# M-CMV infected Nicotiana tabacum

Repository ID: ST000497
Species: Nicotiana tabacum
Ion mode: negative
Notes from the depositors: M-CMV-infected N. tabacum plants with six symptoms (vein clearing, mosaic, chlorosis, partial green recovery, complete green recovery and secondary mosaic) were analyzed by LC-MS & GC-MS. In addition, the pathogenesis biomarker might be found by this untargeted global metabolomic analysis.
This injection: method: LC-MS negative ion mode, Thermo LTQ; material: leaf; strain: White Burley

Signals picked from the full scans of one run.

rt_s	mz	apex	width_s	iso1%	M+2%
300	254.5	2.9e3	21	-	-
300	983.3	9.7e2	2	-	-
300	664.3	8.8e2	13	-	-
301	507.5	2.2e3	3	37	-
301	160.2	2.1e3	6	-	-
301	238.3	1.8e3	6	-	-
301	705.2	1.7e3	4	-	-
301	519.3	1.3e3	6	46	-
301	364.3	1.1e3	5	-	-
301	613.5	1.0e3	3	-	-
301	450.4	1.0e3	9	-	-
301	379.3	9.8e2	4	-	-
301	875.3	9.0e2	4	-	-
301	500.6	8.0e2	7	-	-
301	807.2	7.2e2	4	-	-
301	625.9	7.2e2	4	-	-
301	643.3	7.2e2	7	-	-
301	383.2	2.1e3	2	-	-
301	503.4	1.2e3	17	-	-
301	413.2	1.0e3	4	-	-
301	663.0	9.9e2	3	-	-
301	646.6	9.4e2	4	-	-
301	583.4	9.3e2	7	-	-
301	252.2	9.0e2	9	-	-
301	204.2	8.9e2	21	-	-
301	931.8	8.1e2	4	-	-
301	744.3	7.8e2	10	-	-
301	748.2	7.6e2	3	-	-
301	726.8	7.6e2	8	-	-
301	694.4	7.0e2	7	-	-
302	505.5	4.9e3	4	28	-
302	364.9	4.8e3	2	-	-
302	801.4	1.2e3	3	-	-
302	665.2	1.1e3	3	-	-
302	674.6	1.1e3	11	-	-
302	671.5	1.1e3	6	-	-
302	441.5	1.0e3	8	-	-
302	710.3	9.8e2	3	-	-
302	427.6	9.5e2	4	-	-
302	220.2	9.2e2	8	-	-
